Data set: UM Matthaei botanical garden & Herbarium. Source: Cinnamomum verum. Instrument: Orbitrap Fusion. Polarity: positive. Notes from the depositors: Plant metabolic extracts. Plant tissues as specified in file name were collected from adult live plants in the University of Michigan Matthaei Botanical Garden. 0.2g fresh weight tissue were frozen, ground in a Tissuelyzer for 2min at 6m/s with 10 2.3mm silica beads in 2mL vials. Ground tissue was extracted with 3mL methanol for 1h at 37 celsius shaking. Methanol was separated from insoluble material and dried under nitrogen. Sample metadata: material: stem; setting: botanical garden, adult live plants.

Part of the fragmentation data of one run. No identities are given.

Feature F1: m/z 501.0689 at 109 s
strong (>30%): 192.998
medium (5-30%): 177.024 331.059 347.032 369.017
weak (<5%): 114.032 220.963 284.019 372.781 434.300 456.435 456.761

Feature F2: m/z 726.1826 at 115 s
strong (>30%): 556.123 574.133 708.169 726.179
medium (5-30%): 390.096 402.098 408.108 430.091 448.103 528.128 538.113 540.128 541.137 542.144 545.109 558.138 582.137 600.145 680.172 690.154
weak (<5%): 388.081 510.118

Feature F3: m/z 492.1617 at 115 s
strong (>30%): 191.033 203.033
medium (5-30%): 123.044 182.081 208.060 220.060 325.070 343.080 360.107
weak (<5%): 152.070 165.054 185.055 342.097

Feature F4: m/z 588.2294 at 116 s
strong (>30%): 136.076 165.054 182.081
medium (5-30%): 132.101
weak (<5%): 86.097 123.044 137.059 149.081 154.085 167.070 209.082 227.090

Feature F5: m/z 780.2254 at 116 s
strong (>30%): 179.033 191.034 299.055 323.054 341.065 358.090 461.085
medium (5-30%): 135.044 139.039 163.039 203.033 283.059 301.071 309.040 311.053 313.070 316.081 327.049 339.049 411.106 435.109 479.096

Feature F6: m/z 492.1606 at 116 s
strong (>30%): 191.034 203.033 343.081
medium (5-30%): 123.044 208.060 220.060 325.070 342.095 360.106
weak (<5%): 66.021 144.921 175.187 185.055 283.042

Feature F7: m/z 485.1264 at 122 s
strong (>30%): 485.123
medium (5-30%): 337.257 339.067 467.114
weak (<5%): 52.926 54.036 110.143 131.049 231.975 237.257 244.776 337.296

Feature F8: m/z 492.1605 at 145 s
strong (>30%): 191.033 203.033 208.060
medium (5-30%): 123.044 220.060 325.070 343.080 360.109
weak (<5%): 133.064 152.071 337.215 337.270 342.096 350.872

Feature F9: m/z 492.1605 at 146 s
strong (>30%): 191.034 203.033 208.060
medium (5-30%): 123.044 220.060 325.071 337.237 342.099 343.080
weak (<5%): 105.970 108.075 152.071 185.057 272.764 274.850 337.199 350.199 354.959 360.106

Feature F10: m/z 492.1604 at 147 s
strong (>30%): 191.033 203.033 208.061
medium (5-30%): 123.044 133.065 170.999 176.075 220.060 272.755 325.071 337.212 337.248 343.081 364.899 365.704
weak (<5%): 84.928 433.175

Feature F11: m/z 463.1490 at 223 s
strong (>30%): 270.075 422.122 440.133
medium (5-30%): 133.064 134.068 272.090
weak (<5%): 123.044 160.005 242.081 258.076 300.087 337.200 337.232 380.112 394.129

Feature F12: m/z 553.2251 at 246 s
strong (>30%): 553.224
medium (5-30%): 273.110 391.170 435.162
weak (<5%): 59.977 67.033 119.955 165.936 243.917 373.779
